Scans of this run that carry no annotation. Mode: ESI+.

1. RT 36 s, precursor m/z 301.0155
107.0599 14
108.0694 19
109.0716 3
157.1335 3
158.0721 3
159.0791 4
169.0640 10
170.0701 5
180.0336 2
184.0714 2
185.0822 54
186.0899 100
187.0933 11
187.1424 5
204.0328 17
205.0316 2
206.0297 4
219.0436 9
220.0521 3
221.0587 58
222.0627 10
223.0548 15

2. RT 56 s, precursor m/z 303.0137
105.1195 4
107.0627 17
108.0688 19
109.0703 7
134.0713 5
158.0675 4
159.1115 18
169.0654 7
169.1271 5
170.0721 8
172.0894 5
185.0831 67
185.1270 5
186.0899 100
187.0927 20
188.1047 5
204.0321 12
206.0266 5
219.0440 8
221.0594 51
222.0618 17
223.0568 20

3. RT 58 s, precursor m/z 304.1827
100.0756 13
108.0697 33
110.0610 11
114.0909 9
123.0438 9
136.0790 8
154.0857 8
159.1121 22
161.1324 10
170.0675 10
175.1282 8
182.9776 10
185.0813 33
185.1658 9
186.0900 100
187.0945 21
188.1065 11
204.0337 10
206.0273 9
207.0259 9
221.0609 8
223.0562 23

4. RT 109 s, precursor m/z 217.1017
113.9662 15
129.0705 12
130.0632 9
132.9335 10
136.9302 11
138.0886 9
143.0744 11
144.0826 100
145.0865 36
155.0569 9
158.9224 12
160.0920 11
161.0324 12
164.9139 9
165.0466 9
176.9358 16
184.0744 10
192.9518 12
196.9287 10
201.0984 9
210.0296 10
217.1044 11

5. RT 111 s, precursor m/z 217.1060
100.9329 11
108.9128 10
113.9631 10
117.0660 14
128.0565 10
130.0637 13
135.9271 10
140.0881 13
144.0821 100
144.1063 14
145.0857 10
154.9404 10
155.0543 10
158.1111 10
172.8068 12
174.9392 11
176.9331 12
179.9392 10
186.9238 10
187.9209 10
194.9449 10
198.1074 10

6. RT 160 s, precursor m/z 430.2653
136.0802 20
136.1080 15
143.1188 100
144.1187 38
149.0266 18
155.0693 16
157.0682 15
160.0945 15
171.1126 34
171.1394 15
185.1643 26
215.1426 26
228.1345 36
228.9910 15
230.1275 15
244.1410 16
285.8705 17
307.0734 18
329.1800 23
331.1835 22
341.1987 21
398.8934 16

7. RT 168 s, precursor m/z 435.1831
65.0315 14
97.9716 12
120.0809 19
136.0786 21
136.9371 16
137.0767 15
150.0534 18
152.0714 14
157.1071 19
167.0315 12
175.0797 11
191.0793 15
200.1776 12
212.1116 13
228.0474 13
274.1527 14
324.8258 13
336.1213 13
339.2209 18
340.2730 12
361.1455 62
435.1797 100

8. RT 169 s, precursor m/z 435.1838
120.0823 17
129.0981 14
136.0763 21
141.0686 14
172.0734 13
179.0285 12
179.1748 13
184.0743 23
199.1805 15
217.1185 19
223.0680 15
282.1219 18
287.1175 15
295.1836 13
312.0815 21
317.1302 13
329.1789 19
329.9582 12
360.9322 15
361.1481 63
362.1455 13
435.1850 100

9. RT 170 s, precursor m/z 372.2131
96.0841 15
120.0808 100
129.1023 29
130.0683 15
152.0494 16
152.0690 16
157.0995 18
175.1197 29
176.1202 20
194.1186 15
208.0522 15
208.1056 23
217.1494 20
219.1474 30
255.1496 22
260.1366 20
272.1690 28
320.9398 15
330.1857 15
369.2296 17
370.1729 19
370.2082 20

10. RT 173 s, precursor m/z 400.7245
110.0582 11
120.0827 100
121.0831 13
129.1019 14
136.0776 19
137.0751 12
140.0821 19
159.1120 12
167.1212 14
181.0951 16
185.1668 13
194.0740 13
198.0848 15
215.1136 19
219.1464 28
237.1263 16
254.1575 17
269.1432 13
312.1636 11
329.1930 32
330.1977 11
373.1517 12

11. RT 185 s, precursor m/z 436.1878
103.0587 32
110.0747 31
120.0762 45
130.0509 30
136.0765 30
152.0356 30
155.0803 52
159.0751 61
169.0639 61
173.1274 100
174.1296 30
187.0992 30
201.1187 34
212.1033 63
229.1306 29
258.1514 30
270.1100 52
283.1425 29
283.1733 65
361.1483 36
367.1667 34
436.1910 36

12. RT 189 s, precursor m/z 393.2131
120.0823 17
121.0621 11
129.1035 13
130.0499 11
136.0759 20
145.0217 9
167.0844 12
173.0104 12
182.0759 9
185.1633 10
195.0861 9
200.1418 9
211.1599 9
224.1288 8
237.1245 15
259.1130 9
280.1368 9
309.1460 14
329.1797 12
365.1981 10
371.1897 9
393.2087 100

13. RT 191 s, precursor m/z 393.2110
120.0816 10
130.9788 9
136.0750 21
168.9921 10
177.0815 7
184.0769 12
185.1658 20
192.1006 7
230.1273 8
233.1325 9
237.1245 13
241.0684 8
263.0873 8
263.1360 8
277.1346 10
309.1508 12
311.1690 15
312.1031 8
325.1389 8
327.1597 7
329.1747 9
393.2057 100

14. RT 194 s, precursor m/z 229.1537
117.0596 2
127.0545 3
145.0670 4
146.0594 3
153.0576 5
154.0648 53
155.0660 12
179.0607 6
180.0660 5
181.0759 100
182.0788 30
183.0821 2
199.0862 66
200.0892 20
209.0706 4

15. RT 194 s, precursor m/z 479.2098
136.0776 14
136.1403 12
180.1038 14
201.1253 17
207.1111 17
209.0854 14
215.0308 15
217.0811 17
224.0664 12
225.1195 19
265.1355 13
295.0709 14
301.9428 13
306.0149 12
310.7167 14
316.7088 14
317.6646 13
323.1304 14
331.1348 20
332.1315 22
405.1747 17
479.2053 100

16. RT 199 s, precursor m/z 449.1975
120.0806 100
129.1030 29
136.0761 38
155.1223 20
157.0959 24
159.0768 26
162.0925 37
173.1277 22
177.0681 23
185.1637 42
186.1645 25
215.1389 57
233.1238 29
233.1481 25
260.1057 21
265.0984 20
281.1340 26
285.1186 21
331.1248 29
331.2142 23
447.2145 24
449.1994 86

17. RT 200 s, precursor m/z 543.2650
110.0721 23
159.1149 8
171.1147 8
182.0795 10
187.0681 8
195.0888 18
201.1215 8
219.1217 11
237.1388 14
279.1333 100
280.1357 14
281.1370 10
294.1500 8
324.1320 13
336.2026 13
337.2057 8
338.2045 9
393.2369 8
439.1528 32
440.1608 10
482.1921 8
510.1863 12

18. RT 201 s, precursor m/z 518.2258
111.0566 17
120.0784 16
137.0717 11
155.0796 11
168.0658 14
175.0535 15
176.0370 34
178.0453 16
181.0602 10
183.1493 12
184.1089 12
198.0945 12
201.1203 13
208.0707 17
217.1172 10
227.0483 11
229.1535 100
230.1588 13
252.0943 10
272.0687 27
290.0802 24
309.1430 55

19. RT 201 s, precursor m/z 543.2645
110.0720 26
171.1496 5
195.0870 15
237.1335 6
265.1275 6
279.1331 100
280.1337 23
281.1392 5
290.1953 4
306.1179 7
308.2072 4
322.1512 5
324.1261 7
336.2015 17
337.2043 5
363.1258 6
439.1537 26
440.1567 6
476.2054 8
492.1790 5
510.1931 10
538.2178 7

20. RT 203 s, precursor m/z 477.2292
110.0767 4
120.0814 7
129.1034 5
136.0757 5
159.0896 6
167.0800 4
169.1318 7
173.1323 6
178.0507 4
181.0907 5
189.1199 4
197.1272 4
200.1265 6
213.9446 4
215.1361 5
218.1371 4
223.1515 5
263.1321 6
279.1209 5
283.1606 4
462.1974 5
477.2288 100

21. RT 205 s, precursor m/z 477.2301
120.0820 7
143.1180 4
149.0761 4
155.1211 4
157.1353 5
158.0795 6
173.1335 5
187.0971 4
201.1245 4
215.1375 7
218.1608 4
226.1324 4
233.1296 7
255.1290 4
259.1031 4
272.1461 4
279.1337 5
339.2148 5
357.2318 4
359.2530 4
410.8999 4
477.2285 100

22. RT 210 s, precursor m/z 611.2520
107.0825 9
120.0799 11
122.0724 9
145.0961 9
155.1185 16
165.9080 8
173.1386 12
175.0899 11
216.0989 9
253.0757 8
312.1864 10
317.0979 8
326.0123 8
327.1593 9
364.1753 12
407.1581 8
417.1699 16
432.6977 8
536.4201 9
593.2465 8
609.2390 13
611.2480 100

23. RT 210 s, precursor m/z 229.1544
93.0729 13
109.0660 12
111.0431 7
118.9478 7
133.0525 8
133.1041 12
145.0928 7
149.0830 7
149.0990 8
154.0659 26
155.0668 26
156.0735 7
161.0690 9
164.9365 7
180.0632 11
181.0756 100
182.0794 17
182.1026 8
183.0811 7
190.0823 7
199.0853 61
227.0811 7

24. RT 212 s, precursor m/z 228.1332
109.0705 17
115.0691 11
117.0606 14
118.9521 10
123.0869 10
127.0235 11
128.0558 15
131.0852 26
131.1039 11
133.1027 42
137.0602 10
151.1098 19
154.0646 60
165.0003 12
168.8628 12
179.0641 19
180.0702 12
181.0764 100
182.0791 42
199.0855 99
200.0838 10
209.0627 16

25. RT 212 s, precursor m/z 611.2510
121.0446 10
121.0840 14
136.1031 10
151.0402 10
213.0806 10
215.1347 10
249.0787 10
251.1535 15
304.1400 10
347.1239 10
383.0618 9
397.1767 9
408.1923 10
417.1694 13
453.1191 9
484.4198 10
493.3019 12
508.4983 11
536.2128 9
594.2694 9
609.3228 15
611.2522 100

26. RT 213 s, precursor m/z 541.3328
101.0714 28
132.0986 10
157.1317 36
181.0986 11
183.1470 13
185.1286 30
187.1041 13
200.1374 10
215.1419 17
229.1529 100
230.1583 15
242.1473 16
270.1428 16
279.1336 20
313.1807 20
313.2277 10
339.1994 25
400.6969 11
402.1294 11
440.1012 11
452.1571 10
539.2247 13

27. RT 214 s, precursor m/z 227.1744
91.0527 10
105.0708 15
112.0738 9
127.0838 10
128.0605 10
134.9715 9
141.0069 9
148.0922 9
149.1002 14
151.1107 9
154.0654 42
155.0582 16
163.9449 9
167.0312 12
179.0586 14
180.0750 9
181.0760 100
182.0768 12
182.1159 20
199.0847 62
200.0900 11
219.8846 9

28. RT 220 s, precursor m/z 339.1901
56.8945 4
126.0900 7
135.0939 4
136.0748 19
137.0837 7
138.0621 4
138.0860 6
151.0734 11
154.0858 4
159.0872 4
164.0699 15
165.0553 4
181.0965 5
181.1330 5
182.0796 9
186.1103 6
194.1153 4
196.0959 100
197.0805 19
198.0833 9
229.1575 6
265.0791 4

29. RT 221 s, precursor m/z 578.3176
113.0440 6
120.0844 8
136.0751 12
159.1124 9
171.1130 6
173.1317 7
182.0774 6
183.1125 13
187.1056 6
201.1232 8
203.0972 6
229.1526 7
251.1401 7
279.1321 100
279.1764 11
280.1353 18
281.1343 10
282.1806 16
285.0230 6
287.0153 8
399.1351 6
501.7885 7

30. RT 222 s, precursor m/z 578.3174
128.1094 6
156.0148 9
169.1365 12
173.1276 8
182.0807 7
183.1112 17
184.1156 5
187.1103 6
187.1448 9
201.1219 9
213.1549 5
231.1241 5
233.1328 8
279.1320 100
280.1358 22
282.1823 12
294.2657 5
307.0016 5
378.1979 7
421.1817 5
438.2231 5
463.2144 5

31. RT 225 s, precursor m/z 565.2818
120.0789 2
130.0170 1
137.0776 1
141.0992 1
147.0782 1
156.0122 5
169.0986 1
187.1066 1
255.1037 1
265.0363 1
279.1198 1
283.0273 1
285.0200 4
295.1154 1
312.6891 1
330.1567 1
332.2222 1
334.0944 1
403.2041 1
499.7559 1
551.3378 1
565.2817 100

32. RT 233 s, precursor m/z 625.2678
109.0084 11
136.0769 17
166.0569 12
261.1461 12
267.1074 11
339.1665 16
352.9472 13
393.9757 23
395.9730 11
408.3739 11
417.1695 11
419.6823 11
433.2569 11
475.9864 13
478.0110 11
479.9948 11
535.3260 14
573.2313 12
622.0329 100
623.0336 59
623.2007 12
625.2662 66

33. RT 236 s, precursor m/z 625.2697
120.0784 17
146.0915 13
188.0835 12
199.1428 14
201.1235 14
213.0843 15
217.0877 15
229.1591 14
263.0991 15
313.1437 14
413.2360 12
413.9733 15
417.1743 22
421.2428 12
477.1782 13
477.9927 17
540.0056 31
541.0037 18
622.0258 92
622.1178 12
623.0336 54
625.2696 100

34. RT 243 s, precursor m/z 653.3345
102.0562 1
120.0809 1
133.0860 1
136.0744 1
168.0450 1
173.0845 1
183.1044 1
185.0953 1
187.1056 1
215.1391 1
230.1122 1
270.1236 1
303.1262 1
325.8510 1
381.0802 1
382.2388 1
387.2319 1
439.2178 1
493.3372 1
518.2897 1
651.2653 1
653.3339 100

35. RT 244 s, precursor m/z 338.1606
65.9984 23
110.0703 35
120.0796 100
129.1022 34
151.0679 19
152.0676 28
155.0887 24
155.1160 32
161.0147 18
161.0564 20
163.0376 25
167.0852 19
168.1058 32
180.0612 19
192.9818 18
196.0967 29
219.1493 18
233.0638 20
273.0640 20
277.0894 19
279.1712 19
289.1474 24

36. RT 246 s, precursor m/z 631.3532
99.0433 31
125.0553 25
129.1026 23
133.0854 28
155.0689 23
185.1274 23
187.1070 27
197.8137 16
226.1197 19
247.1503 21
254.9767 17
321.1272 26
324.0869 18
337.1045 19
345.1221 18
410.1508 18
444.2418 17
450.1582 16
453.2337 17
468.8546 17
553.1873 18
629.3149 100

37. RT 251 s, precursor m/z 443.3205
120.0815 24
125.1063 25
159.0891 24
165.0780 20
181.0949 20
185.1326 20
185.1642 81
187.1420 25
188.0732 24
198.1464 22
199.1772 100
213.1574 52
217.1518 29
227.1733 82
229.1504 62
231.1742 30
262.1485 23
269.1348 21
270.1202 29
357.1837 22
379.1888 23
441.1711 23

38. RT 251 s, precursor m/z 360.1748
100.9960 40
129.1027 81
157.0554 30
158.1159 26
173.1264 32
197.0119 26
199.1790 100
200.1852 35
215.1385 34
222.0504 27
227.1803 30
244.0845 26
245.1849 25
246.1198 26
258.1552 29
279.1478 26
279.1770 25
282.0547 27
322.6793 26
332.1733 31
347.1658 27
358.1710 28

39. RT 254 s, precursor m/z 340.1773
106.0656 59
107.0538 55
110.0711 95
120.0812 93
122.0615 68
136.0766 90
138.0883 100
151.0558 56
152.0751 68
156.0757 78
163.1012 61
171.0760 66
186.1132 64
196.0991 93
200.1048 59
208.0234 66
211.0850 55
218.0964 62
220.1974 55
221.1239 57
253.1390 56
297.1643 60

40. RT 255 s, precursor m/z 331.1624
120.0852 20
134.0909 17
136.0736 19
137.1022 19
139.1229 18
143.1181 26
145.0435 19
150.0538 21
152.0444 19
162.0570 17
171.1125 24
180.0992 24
198.0795 21
226.1243 22
226.1452 19
235.9949 18
238.0359 34
242.0056 17
294.1090 20
298.0938 26
301.8947 18
331.1634 100

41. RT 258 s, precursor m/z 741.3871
111.0452 1
120.0909 1
133.0887 2
160.0993 1
164.0723 1
177.1083 1
178.1146 1
188.0953 1
194.0575 1
215.1678 1
217.1186 1
286.1323 1
332.1691 1
343.1618 1
349.1678 1
376.1375 1
399.1827 1
400.2120 1
543.1212 1
544.2440 1
560.1566 1
741.3872 100

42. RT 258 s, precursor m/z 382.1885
120.0816 100
121.0852 22
139.0620 15
145.0241 19
156.1367 37
161.0654 20
163.0230 15
166.0879 17
183.1473 43
191.1174 26
207.0536 20
219.1144 22
234.0692 16
239.1516 19
303.1383 18
305.1559 16
332.1781 17
347.1642 20
349.1823 56
375.1939 16
379.6781 16
382.1858 91

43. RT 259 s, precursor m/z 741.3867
143.1202 2
196.0954 2
229.0356 2
244.1284 2
261.1567 2
272.1285 1
281.2339 1
290.1200 2
297.0748 1
323.1043 2
332.0983 2
351.1647 1
429.2309 2
442.1468 1
452.1388 1
470.0898 1
487.4253 2
549.0476 1
577.2153 2
596.2768 2
678.3187 2
741.3853 100

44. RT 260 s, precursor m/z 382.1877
103.0546 29
120.0815 100
129.1033 26
164.0686 29
166.0871 52
176.1020 37
183.1494 55
186.0831 36
187.0578 29
191.1140 33
213.1279 33
216.1367 30
227.9689 28
234.0534 26
237.1249 36
306.1517 30
307.2537 26
313.2001 26
347.1761 40
379.6835 27
380.1841 38
382.1844 91

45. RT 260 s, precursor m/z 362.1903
130.0680 78
132.0431 84
144.1088 64
145.0145 96
150.0582 73
154.0581 64
162.0922 66
182.9941 70
191.0586 68
198.0064 62
207.0455 66
218.0760 69
219.7549 68
235.1037 79
247.1873 62
279.2088 75
281.1073 78
291.1231 63
296.1060 65
327.0968 100
331.1754 91
337.6841 80

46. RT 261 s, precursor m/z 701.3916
155.0656 4
187.1055 4
202.1225 3
215.1426 4
273.1647 4
306.1120 3
318.1818 6
353.0409 3
359.1663 3
375.1932 4
381.0839 3
402.0947 3
404.2260 4
453.0724 4
457.1602 4
484.2073 5
502.4382 4
505.2715 4
575.2496 3
698.3705 8
699.3353 4
701.3920 100

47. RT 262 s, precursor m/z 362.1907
102.0522 57
105.0690 63
110.1024 66
129.0996 88
130.0658 55
142.0356 58
144.0748 60
152.0736 64
183.1124 90
186.0859 78
187.1429 82
190.0658 56
195.1143 59
207.0266 100
228.1135 58
240.0208 64
245.0762 59
275.1240 60
299.1719 56
323.2294 87
339.2167 89
359.6918 79

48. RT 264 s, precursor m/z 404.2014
136.0729 5
144.0784 5
145.0218 6
149.0599 6
219.0771 5
233.0718 5
256.0510 5
261.1318 7
291.1266 9
303.1415 9
305.1605 7
321.1245 5
341.2363 5
347.1667 6
349.1761 6
350.1843 6
375.1947 7
393.2085 5
401.1964 6
401.6935 5
402.1956 6
404.2007 100

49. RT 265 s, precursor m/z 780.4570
99.0448 33
111.0453 24
125.0594 21
133.0876 68
134.0954 21
137.0566 15
155.0689 52
173.0793 13
175.0742 16
175.0991 19
177.1101 100
178.1224 14
261.1361 19
283.1729 13
287.1501 16
306.1642 13
378.1909 14
393.2007 16
437.2317 15
477.1715 13
763.4371 46
780.4536 53

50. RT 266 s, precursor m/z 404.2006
120.0830 13
126.0931 13
129.1070 17
149.0615 17
159.0721 10
159.0959 11
181.0394 10
181.1050 11
183.0790 14
187.0784 11
228.1160 17
229.0205 10
261.1614 12
263.0569 11
274.1423 15
300.1594 13
303.1451 14
304.1098 11
319.1089 12
347.1606 13
393.1986 16
404.2028 100

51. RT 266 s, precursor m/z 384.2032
99.0432 39
120.0801 41
136.0755 30
147.0426 48
148.0728 28
153.0778 28
156.1400 31
164.0722 33
165.0730 28
166.0829 47
177.0496 33
195.0776 29
208.0964 61
235.0702 28
240.1238 78
245.0721 35
276.0248 36
307.1841 29
313.2100 33
359.2395 29
381.6935 36
384.2012 100

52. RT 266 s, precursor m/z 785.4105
126.0887 3
159.0871 3
163.0781 3
177.1118 3
196.0923 5
213.0879 3
242.9585 3
261.0908 4
347.1237 4
381.1343 4
382.6804 3
384.2296 3
440.0135 4
472.3076 3
489.7848 3
574.4440 3
589.7567 3
643.2142 3
646.7125 4
663.0817 4
665.1409 5
785.4107 100

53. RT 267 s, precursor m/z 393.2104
111.0462 18
117.0691 13
118.0653 37
120.0827 21
121.0861 16
131.0728 20
137.0578 18
143.0845 12
160.0745 13
164.0698 15
190.0849 99
190.1138 14
224.0394 13
227.0604 14
235.1098 15
246.0636 15
305.1454 16
349.1789 20
349.2490 12
351.1710 100
375.1331 14
391.1940 15

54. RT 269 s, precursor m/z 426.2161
99.0448 7
106.0648 5
129.1050 4
133.0839 5
136.0733 5
155.0682 5
157.0832 5
180.1018 5
210.1122 33
211.1155 5
287.1464 6
305.1925 5
306.1541 5
331.2193 6
391.1893 6
393.2132 7
394.2052 5
419.2263 4
423.7112 11
424.2021 5
424.7069 5
426.2131 100

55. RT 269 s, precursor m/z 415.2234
99.0445 61
111.0437 34
132.0798 50
133.0873 49
143.1170 71
155.0675 35
159.0933 53
170.0602 47
171.1098 33
175.0972 34
177.1115 37
261.1267 42
288.1242 36
303.1346 56
305.1548 52
331.1743 57
347.1668 61
349.1812 100
375.1988 57
391.1977 74
392.1982 36
393.2141 50

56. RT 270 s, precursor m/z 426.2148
111.0425 4
112.1223 3
120.0815 4
129.0184 4
130.0621 4
133.0858 4
155.0723 4
171.0655 4
173.0776 3
210.1111 14
211.1166 4
222.0334 4
227.0517 4
227.0991 4
285.1277 4
347.1711 6
348.1691 4
349.1841 5
391.1953 5
393.2078 5
401.1880 4
426.2144 100

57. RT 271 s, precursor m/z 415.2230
99.0461 44
111.0462 53
133.0868 69
136.0779 31
144.0827 33
159.0911 84
170.0535 33
177.1099 76
233.0703 45
238.0372 36
245.1884 32
288.1217 69
289.1223 39
303.1416 33
305.1573 86
331.1744 75
347.1698 87
349.1819 37
375.2020 55
391.1924 92
392.1958 31
393.2149 100

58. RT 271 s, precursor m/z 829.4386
133.0860 4
134.0797 2
159.0597 2
163.0579 2
213.1228 2
288.0452 2
321.1293 3
324.0628 2
338.1464 2
341.1063 2
370.1169 2
399.1580 2
439.1345 2
454.1479 2
495.1226 2
506.0898 2
548.2205 2
552.6683 2
558.8350 2
599.6944 2
601.0630 2
829.4382 100

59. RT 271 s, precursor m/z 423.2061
133.0848 59
152.0565 38
183.0772 39
189.0397 56
205.0870 59
207.0551 35
210.1134 71
213.1011 34
233.1300 34
261.1294 58
277.0994 35
347.1679 45
349.1811 62
357.1930 34
368.1462 35
375.2039 50
391.1945 53
393.2019 59
401.1870 37
401.6944 39
419.2255 41
423.2071 100

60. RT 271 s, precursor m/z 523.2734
111.0410 12
120.0790 14
133.0878 13
136.0756 14
187.1093 11
188.0721 11
189.0997 11
191.1207 11
201.1243 14
210.1139 14
257.1634 11
261.1278 10
332.1709 11
349.1780 15
393.2068 12
437.2226 10
489.2310 10
498.7533 10
520.2607 21
520.7581 32
521.2554 21
523.2734 100

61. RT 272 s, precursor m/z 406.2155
99.0446 13
120.0771 14
133.0869 24
142.0395 15
144.0785 27
151.0774 11
155.0690 12
175.0976 14
177.1087 14
181.0443 11
183.1418 11
194.0958 10
220.1349 14
261.1342 10
269.0844 11
281.1357 11
319.1181 15
321.2121 13
345.0827 13
381.1064 11
403.7049 16
406.2150 100

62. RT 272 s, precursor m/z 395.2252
117.0690 8
118.0654 14
120.0802 4
122.0732 3
126.0918 3
144.0807 7
146.0967 3
150.0898 7
164.0699 12
165.0725 3
177.1121 4
190.0852 55
191.0857 3
198.0893 5
199.0920 4
212.1084 7
213.1140 4
217.1033 3
272.1267 100
273.1316 11
351.1681 86
352.1698 7

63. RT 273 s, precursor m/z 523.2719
52.9604 12
111.0433 13
120.0826 13
130.0666 15
133.0858 16
137.0541 15
155.0737 13
159.0920 12
207.0492 16
217.1040 15
229.1510 18
251.1058 12
276.1367 14
285.0869 13
298.0620 14
349.1765 19
377.0856 12
437.2294 12
520.2681 20
520.7707 37
521.2709 13
523.2709 100

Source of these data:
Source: Homo sapiens
Acquired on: maXis
Study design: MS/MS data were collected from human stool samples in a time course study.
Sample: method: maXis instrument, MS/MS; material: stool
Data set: Human Stool Study from Human Stool
Accession: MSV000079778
